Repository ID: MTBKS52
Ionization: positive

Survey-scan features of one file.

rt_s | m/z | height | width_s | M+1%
1073 | 311.819 | 2.3e1 | 3 | -
1073 | 558.663 | 1.9e1 | 4 | -
1073 | 166.981 | 1.8e1 | 5 | -
1073 | 429.732 | 3.1e1 | 4 | -
1073 | 214.891 | 3.1e1 | 5 | -
1073 | 413.741 | 2.9e1 | 5 | -
1073 | 525.683 | 2.8e1 | 4 | -
1074 | 172.956 | 5.6e1 | 4 | -
1074 | 370.832 | 4.3e1 | 5 | -
1074 | 293.853 | 3.1e1 | 5 | -
1074 | 355.832 | 3.0e1 | 5 | -
1074 | 153.982 | 2.3e1 | 4 | -
1074 | 456.748 | 1.6e1 | 5 | -
1074 | 270.884 | 4.5e1 | 6 | -
1074 | 145.931 | 4.1e1 | 6 | -
1074 | 421.781 | 2.5e1 | 5 | -
1074 | 391.784 | 2.2e1 | 4 | -
1074 | 160.957 | 1.2e1 | 4 | -
1075 | 358.807 | 4.6e1 | 3 | -
1075 | 199.982 | 4.2e1 | 4 | -
1075 | 262.859 | 2.9e1 | 3 | -
1075 | 129.955 | 2.0e1 | 9 | -
1075 | 453.782 | 3.5e1 | 4 | -
1075 | 494.808 | 2.4e1 | 3 | -
1075 | 117.956 | 1.5e1 | 5 | -
1076 | 408.776 | 3.5e1 | 5 | -
1076 | 420.784 | 3.2e1 | 4 | -
1076 | 363.786 | 2.4e1 | 3 | -
1076 | 127.968 | 1.7e1 | 15 | -
1076 | 136.461 | 1.7e1 | 4 | -
1076 | 142.965 | 5.5e1 | 6 | -
1076 | 408.787 | 4.2e1 | 6 | -
1076 | 299.901 | 3.3e1 | 4 | -
1076 | 117.936 | 3.2e1 | 7 | -
1076 | 246.860 | 3.1e1 | 7 | -
1077 | 156.967 | 4.1e1 | 10 | -
1077 | 145.935 | 4.0e1 | 4 | -
1077 | 110.519 | 3.3e1 | 12 | -
1077 | 260.884 | 2.6e1 | 3 | -
1077 | 455.769 | 2.3e1 | 3 | -
1077 | 136.458 | 1.4e1 | 10 | -
1078 | 137.986 | 2.4e1 | 8 | -
1078 | 393.775 | 1.4e1 | 4 | -
1078 | 109.020 | 1.6e1 | 12 | -
1078 | 311.849 | 1.2e1 | 5 | -
1079 | 385.823 | 5.2e1 | 10 | -
1079 | 125.468 | 2.2e1 | 6 | -
1079 | 210.924 | 4.6e1 | 7 | -
1079 | 309.841 | 3.4e1 | 8 | -
1079 | 307.849 | 1.2e1 | 5 | -
1080 | 235.945 | 1.6e1 | 5 | -
1080 | 134.476 | 1.5e1 | 12 | -
1080 | 191.930 | 1.4e1 | 4 | -
1080 | 186.459 | 1.2e1 | 3 | -
1080 | 310.851 | 3.7e1 | 5 | -
1080 | 143.958 | 2.5e1 | 3 | -
1080 | 133.971 | 2.3e1 | 9 | -
1080 | 490.729 | 1.6e1 | 4 | -
1081 | 236.949 | 2.8e1 | 7 | -
1081 | 415.742 | 1.7e1 | 5 | -
1081 | 387.820 | 1.6e1 | 4 | -
1081 | 459.740 | 1.1e1 | 6 | -
1081 | 185.918 | 2.3e1 | 13 | -
1081 | 173.950 | 1.8e1 | 5 | -
1081 | 103.955 | 1.2e1 | 9 | -
1082 | 386.832 | 4.4e1 | 8 | -
1082 | 223.909 | 2.9e1 | 6 | -
1082 | 131.968 | 2.3e1 | 14 | -
1082 | 249.386 | 1.9e1 | 3 | -
1082 | 336.869 | 1.9e1 | 6 | -
1082 | 339.840 | 1.9e1 | 5 | -
1082 | 183.987 | 1.7e1 | 3 | -
1082 | 310.845 | 4.1e1 | 7 | -
1082 | 578.655 | 1.5e1 | 5 | -
1082 | 145.983 | 1.1e1 | 5 | -
1083 | 185.962 | 4.4e1 | 11 | -
1083 | 155.992 | 2.4e1 | 4 | -
1084 | 140.960 | 2.0e1 | 7 | -
1084 | 414.745 | 5.4e1 | 14 | -
1084 | 287.886 | 4.9e1 | 7 | -
1084 | 144.985 | 2.1e1 | 4 | -
1085 | 304.890 | 2.2e1 | 7 | -
1085 | 439.775 | 1.3e1 | 6 | -
1085 | 183.990 | 1.2e1 | 5 | -
1085 | 117.936 | 2.8e1 | 5 | -
1085 | 350.870 | 1.9e1 | 3 | -
1085 | 153.940 | 1.3e1 | 3 | -
1085 | 125.966 | 1.2e1 | 7 | -
1085 | 382.786 | 1.1e1 | 6 | -
1085 | 507.722 | 1.1e1 | 6 | -
1086 | 165.448 | 5.0e1 | 17 | -
1086 | 156.970 | 2.5e1 | 3 | -
1086 | 295.848 | 1.4e1 | 5 | -
1086 | 475.760 | 1.2e1 | 4 | -
1086 | 230.893 | 1.1e1 | 4 | -
1087 | 363.791 | 2.3e1 | 4 | -
1087 | 427.778 | 1.2e1 | 4 | -
1088 | 336.859 | 2.4e1 | 3 | -
1088 | 277.868 | 1.7e1 | 3 | -
1088 | 139.963 | 5.9e1 | 9 | -
1088 | 334.873 | 5.5e1 | 9 | -
1088 | 263.864 | 3.1e1 | 3 | -
1088 | 276.897 | 1.9e1 | 9 | -
1088 | 144.933 | 1.8e1 | 9 | -
1088 | 195.920 | 1.4e1 | 12 | -
1089 | 236.948 | 2.1e1 | 6 | -
1089 | 244.870 | 1.8e1 | 7 | -
1089 | 117.960 | 1.7e1 | 6 | -
1089 | 153.945 | 1.7e1 | 4 | -
1089 | 186.418 | 1.2e1 | 5 | -
1089 | 144.937 | 1.6e1 | 16 | -
1090 | 285.897 | 1.2e1 | 3 | -
1090 | 159.969 | 5.2e1 | 18 | -
1090 | 149.956 | 2.2e1 | 5 | -
1091 | 115.965 | 4.0e1 | 12 | -
1091 | 408.784 | 3.6e1 | 7 | -
1091 | 414.738 | 4.5e1 | 3 | -
1092 | 363.787 | 3.0e1 | 7 | -
1092 | 144.989 | 1.5e1 | 5 | -
1092 | 171.993 | 1.9e1 | 6 | -
1093 | 100.505 | 1.4e1 | 4 | -
1094 | 145.933 | 4.7e1 | 18 | -
1094 | 338.843 | 4.3e1 | 4 | -
1094 | 234.948 | 3.5e1 | 6 | -
1095 | 408.788 | 2.8e1 | 7 | -
1095 | 256.889 | 1.7e1 | 3 | -
1095 | 100.508 | 1.3e1 | 7 | -
1096 | 143.959 | 4.6e1 | 4 | -
1098 | 140.957 | 1.6e1 | 5 | -
1098 | 414.744 | 3.9e1 | 13 | -
1098 | 195.915 | 1.4e1 | 3 | -
1098 | 153.945 | 1.3e1 | 6 | -
1099 | 186.960 | 5.2e1 | 5 | -
1099 | 159.966 | 3.7e1 | 8 | -
1099 | 262.862 | 1.8e1 | 5 | -
1100 | 263.863 | 3.0e1 | 4 | -
1100 | 293.846 | 2.8e1 | 4 | -
1100 | 236.947 | 1.4e1 | 4 | -
1100 | 318.794 | 1.3e1 | 4 | -
1100 | 146.933 | 1.1e1 | 5 | -
1100 | 263.869 | 2.9e1 | 8 | -
1100 | 184.983 | 1.2e1 | 4 | -
1102 | 111.021 | 1.6e1 | 7 | -
1102 | 126.963 | 1.5e1 | 5 | -
1103 | 143.960 | 4.8e1 | 25 | -
1104 | 154.991 | 2.5e1 | 6 | -
1105 | 241.882 | 2.4e1 | 9 | -
1105 | 334.862 | 1.5e1 | 5 | -
1106 | 111.969 | 2.8e1 | 11 | -
1106 | 263.870 | 2.6e1 | 10 | -
1106 | 135.945 | 1.7e1 | 11 | -
1106 | 115.960 | 1.9e1 | 5 | -
1107 | 408.789 | 2.2e1 | 4 | -
1107 | 234.951 | 1.6e1 | 4 | -
1108 | 256.886 | 1.4e1 | 4 | -
1108 | 140.957 | 1.4e1 | 6 | -
1108 | 193.922 | 3.8e1 | 3 | -
1110 | 287.888 | 2.1e1 | 6 | 19
1110 | 363.784 | 1.3e1 | 8 | -
1111 | 246.863 | 4.5e1 | 4 | -
1112 | 193.918 | 3.3e1 | 4 | -
1112 | 107.952 | 1.6e1 | 5 | -
1112 | 135.946 | 2.1e1 | 10 | -
1112 | 408.791 | 1.8e1 | 4 | -
1113 | 163.941 | 1.1e1 | 5 | -
1113 | 100.932 | 1.9e1 | 15 | -
1115 | 186.958 | 3.7e1 | 19 | -
1115 | 235.868 | 1.5e1 | 7 | -
1116 | 145.934 | 4.1e1 | 9 | -
1116 | 193.924 | 2.9e1 | 15 | -
1116 | 246.861 | 2.9e1 | 2 | -
1117 | 107.949 | 1.8e1 | 3 | -
1117 | 163.936 | 1.3e1 | 3 | -
1117 | 112.960 | 1.4e1 | 3 | -
1118 | 114.966 | 2.2e1 | 6 | -
1119 | 414.739 | 1.5e1 | 5 | -
1120 | 139.965 | 2.5e1 | 3 | -
1120 | 195.915 | 1.2e1 | 4 | -
1121 | 246.862 | 2.3e1 | 3 | -
1121 | 100.934 | 2.8e1 | 4 | -
1123 | 145.934 | 4.5e1 | 7 | -
1123 | 263.863 | 2.2e1 | 4 | -
1124 | 139.963 | 3.3e1 | 14 | -
1124 | 114.970 | 1.6e1 | 5 | -
1124 | 235.873 | 1.2e1 | 5 | -
1124 | 338.849 | 1.1e1 | 2 | -
1125 | 142.960 | 2.4e1 | 5 | -
1125 | 159.968 | 1.9e1 | 8 | -
1126 | 186.956 | 2.6e1 | 7 | -
1126 | 142.963 | 3.6e1 | 13 | -
1126 | 408.780 | 1.3e1 | 5 | -
1127 | 338.842 | 1.6e1 | 7 | -
1127 | 146.940 | 2.7e1 | 17 | -
1128 | 135.946 | 3.5e1 | 13 | -
1128 | 100.934 | 2.3e1 | 7 | -
1129 | 193.921 | 1.7e1 | 4 | -
1130 | 143.961 | 3.7e1 | 16 | -
1131 | 163.939 | 1.4e1 | 6 | -
1133 | 100.932 | 2.4e1 | 4 | -
1133 | 246.865 | 1.5e1 | 6 | -
